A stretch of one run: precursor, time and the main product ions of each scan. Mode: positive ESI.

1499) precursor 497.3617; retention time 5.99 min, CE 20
# mz, Intensity
104.107, 58
184.073, 100
185.077, 6
478.330, 4

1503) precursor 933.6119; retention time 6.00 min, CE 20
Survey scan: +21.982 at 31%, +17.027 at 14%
# mz, Intensity
496.340, 100
497.343, 37
498.350, 8
522.356, 10
524.373, 29
525.374, 8

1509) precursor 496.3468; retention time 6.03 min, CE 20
# mz, Intensity
104.107, 57
184.073, 100
185.077, 5
478.330, 4
496.340, 78

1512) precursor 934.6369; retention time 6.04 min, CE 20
# mz, Intensity
496.341, 100
497.344, 43
498.346, 10
522.355, 13
523.359, 5
524.371, 40
525.377, 12

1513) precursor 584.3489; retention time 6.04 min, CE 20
# mz, Intensity
104.107, 39
184.073, 33
355.263, 71
356.267, 21
357.278, 39
373.274, 100
374.275, 35
375.284, 19
524.368, 32
566.331, 29
568.337, 24

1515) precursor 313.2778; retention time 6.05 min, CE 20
# mz, Intensity
91.054, 55
313.275, 100

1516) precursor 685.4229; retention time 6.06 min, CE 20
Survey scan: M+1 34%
# mz, Intensity
685.426, 100

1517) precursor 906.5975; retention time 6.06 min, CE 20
# mz, Intensity
496.340, 100
497.344, 35
498.348, 6

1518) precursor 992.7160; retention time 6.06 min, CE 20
# mz, Intensity
104.108, 14
184.072, 9
496.341, 100
497.342, 30
498.350, 5
510.355, 4
599.442, 9
600.444, 4
989.646, 10
990.660, 9

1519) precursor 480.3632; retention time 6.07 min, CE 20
# mz, Intensity
86.097, 7
104.107, 100
105.111, 5
184.073, 22

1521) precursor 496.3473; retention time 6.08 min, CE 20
# mz, Intensity
104.107, 59
184.073, 100
185.077, 6
478.329, 4
496.340, 79

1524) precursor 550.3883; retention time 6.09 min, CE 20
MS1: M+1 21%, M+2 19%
# mz, Intensity
104.107, 65
184.073, 76
496.343, 55
548.369, 66
550.386, 100

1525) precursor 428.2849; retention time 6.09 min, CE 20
# mz, Intensity
71.085, 10
83.086, 7
85.101, 6
95.086, 10
98.984, 13
109.102, 5
155.010, 57
173.020, 11
239.237, 10
311.258, 4
313.273, 100
314.277, 22
393.240, 86
394.245, 22

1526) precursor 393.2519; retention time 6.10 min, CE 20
# mz, Intensity
71.086, 22
85.101, 15
95.086, 16
97.101, 10
98.984, 21
155.011, 100
239.236, 20

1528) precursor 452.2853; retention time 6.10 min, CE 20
# mz, Intensity
67.054, 6
81.069, 8
83.085, 6
95.085, 16
97.101, 8
98.984, 27
104.107, 6
109.101, 13
121.101, 7
123.117, 6
155.010, 92
173.021, 23
245.226, 14
263.236, 36
264.239, 8
265.251, 17
313.274, 13
337.273, 100
338.276, 24
339.289, 66
340.293, 12
341.306, 10
414.304, 6
417.240, 55
418.243, 12
419.256, 59
420.260, 15
421.273, 8

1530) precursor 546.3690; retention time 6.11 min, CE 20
# mz, Intensity
104.107, 90
184.073, 100
544.342, 79

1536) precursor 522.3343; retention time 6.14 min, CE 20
# mz, Intensity
104.107, 69
184.073, 100
185.077, 5
506.361, 5
520.341, 7

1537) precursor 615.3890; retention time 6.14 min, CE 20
# mz, Intensity
138.055, 75
204.086, 69
385.309, 100
403.322, 60

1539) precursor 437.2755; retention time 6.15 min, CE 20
# mz, Intensity
98.984, 35
155.010, 100
173.020, 27
263.235, 21
266.284, 24
337.271, 64
338.274, 32
339.289, 68
417.241, 24
419.253, 57

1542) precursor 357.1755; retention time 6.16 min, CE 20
# mz, Intensity
133.060, 100

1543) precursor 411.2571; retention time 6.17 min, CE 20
# mz, Intensity
71.086, 22
95.086, 19
98.984, 36
155.010, 86
313.274, 100
314.277, 17
393.240, 50

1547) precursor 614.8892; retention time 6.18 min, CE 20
# mz, Intensity
366.138, 100
385.312, 95

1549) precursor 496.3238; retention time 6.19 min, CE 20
# mz, Intensity
104.107, 59
184.073, 100
185.076, 6
478.329, 5

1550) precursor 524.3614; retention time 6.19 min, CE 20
# mz, Intensity
104.107, 71
105.111, 4
184.073, 100
185.077, 7
506.360, 5
522.355, 30

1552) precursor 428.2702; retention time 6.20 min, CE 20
# mz, Intensity
71.085, 10
81.069, 6
83.085, 6
85.101, 7
95.086, 10
98.985, 13
109.101, 6
155.010, 55
173.020, 9
239.237, 10
311.258, 4
313.273, 100
314.277, 21
393.240, 92
394.243, 21

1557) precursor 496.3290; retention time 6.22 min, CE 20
# mz, Intensity
104.107, 59
184.073, 100
185.077, 6
478.330, 4

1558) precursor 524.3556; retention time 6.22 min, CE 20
# mz, Intensity
104.107, 76
184.073, 100
185.076, 7
506.361, 6
522.356, 33

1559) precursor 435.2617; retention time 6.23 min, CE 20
# mz, Intensity
81.069, 26
95.085, 25
98.984, 40
109.101, 23
155.010, 92
173.020, 23
263.236, 58
337.273, 85
338.283, 34
339.287, 100
417.238, 29
419.253, 51

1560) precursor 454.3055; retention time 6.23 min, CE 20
# mz, Intensity
67.054, 7
69.070, 9
81.070, 9
83.086, 8
95.085, 16
97.101, 12
98.984, 38
109.101, 13
121.101, 9
123.117, 9
155.010, 100
173.021, 28
245.227, 13
263.236, 38
264.241, 10
265.252, 22
313.273, 11
337.274, 93
338.277, 28
339.289, 75
340.291, 20
341.305, 24
342.305, 7
417.241, 46
418.245, 15
419.257, 83
420.261, 21
421.270, 27

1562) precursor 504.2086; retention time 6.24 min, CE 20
# mz, Intensity
104.107, 100
184.074, 25
197.079, 11

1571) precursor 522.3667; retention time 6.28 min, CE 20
# mz, Intensity
104.107, 77
184.073, 100
185.077, 6
506.360, 5
520.340, 8

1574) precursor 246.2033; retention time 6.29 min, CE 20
# mz, Intensity
246.206, 100

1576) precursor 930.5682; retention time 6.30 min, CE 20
# mz, Intensity
496.341, 100
497.344, 29
498.350, 4
522.356, 8
524.372, 17

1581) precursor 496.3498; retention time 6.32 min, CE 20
# mz, Intensity
104.107, 61
184.073, 100
185.076, 5
478.329, 5

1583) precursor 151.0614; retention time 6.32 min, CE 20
# mz, Intensity
151.060, 100

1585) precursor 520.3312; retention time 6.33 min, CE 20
# mz, Intensity
86.096, 4
104.107, 80
184.073, 100
506.359, 4

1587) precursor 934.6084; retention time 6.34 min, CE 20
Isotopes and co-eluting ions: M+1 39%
# mz, Intensity
496.340, 100
497.344, 45
498.346, 10
522.356, 14
523.358, 4
524.371, 42
525.372, 14

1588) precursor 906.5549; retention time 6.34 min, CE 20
# mz, Intensity
496.340, 100
497.343, 28
498.347, 5

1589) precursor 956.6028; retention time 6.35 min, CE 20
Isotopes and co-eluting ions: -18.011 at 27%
# mz, Intensity
496.341, 100
497.344, 29
498.346, 7
520.338, 7
522.356, 26
523.360, 9
524.371, 56
525.376, 16

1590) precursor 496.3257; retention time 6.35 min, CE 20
# mz, Intensity
104.107, 63
184.073, 100
185.076, 6
478.329, 5

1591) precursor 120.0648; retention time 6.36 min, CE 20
# mz, Intensity
120.066, 100

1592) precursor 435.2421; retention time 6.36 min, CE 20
# mz, Intensity
98.984, 31
109.101, 27
155.009, 100
173.019, 28
263.234, 39
337.272, 86
339.288, 69
417.240, 30
419.257, 40

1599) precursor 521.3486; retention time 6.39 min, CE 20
# mz, Intensity
104.107, 79
184.073, 100
185.076, 5
506.359, 6

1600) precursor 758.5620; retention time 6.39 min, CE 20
# mz, Intensity
184.072, 90
758.571, 100

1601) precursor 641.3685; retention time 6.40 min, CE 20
# mz, Intensity
430.298, 55
432.314, 64
448.308, 100
450.317, 62
624.328, 41
626.361, 34

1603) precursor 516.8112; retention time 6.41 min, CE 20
# mz, Intensity
86.096, 9
104.107, 100
184.073, 86
459.250, 16
502.327, 8
508.328, 7
509.823, 7

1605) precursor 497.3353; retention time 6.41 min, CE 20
# mz, Intensity
104.107, 63
184.073, 100
185.077, 6
478.330, 5

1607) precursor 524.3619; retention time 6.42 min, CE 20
# mz, Intensity
104.107, 72
105.111, 5
184.073, 100
185.076, 7
506.361, 5
522.356, 29

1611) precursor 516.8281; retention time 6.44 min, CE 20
# mz, Intensity
86.096, 9
104.107, 100
184.072, 91
459.249, 23
502.332, 10
516.830, 15

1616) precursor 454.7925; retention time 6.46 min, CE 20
# mz, Intensity
81.070, 13
83.086, 8
95.086, 20
98.984, 35
104.107, 8
109.100, 10
121.100, 9
123.117, 9
133.100, 7
135.116, 8
155.010, 100
173.020, 27
263.236, 26
264.238, 11
265.251, 19
313.272, 7
337.273, 59
338.276, 28
339.289, 89
340.293, 22
341.303, 33
342.308, 8
417.241, 29
418.243, 19
419.255, 86
420.259, 21
421.268, 24
422.274, 8

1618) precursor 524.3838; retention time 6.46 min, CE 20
# mz, Intensity
104.107, 75
105.111, 5
184.073, 100
185.076, 6
506.361, 6
522.356, 31

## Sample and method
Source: Homo sapiens
Instrument: Bruker Impact II QqTOF
Sample: clinical group: compensated NAFLD-related cirrhosis; material: serum; method: HILIC; SeQuant ZIC-pHILIC Column; Bruker Impact II QqTOF; chromatography: HILIC; SeQuant ZIC-pHILIC Column
Study: Cirrhosis-related metabolomics study
Repository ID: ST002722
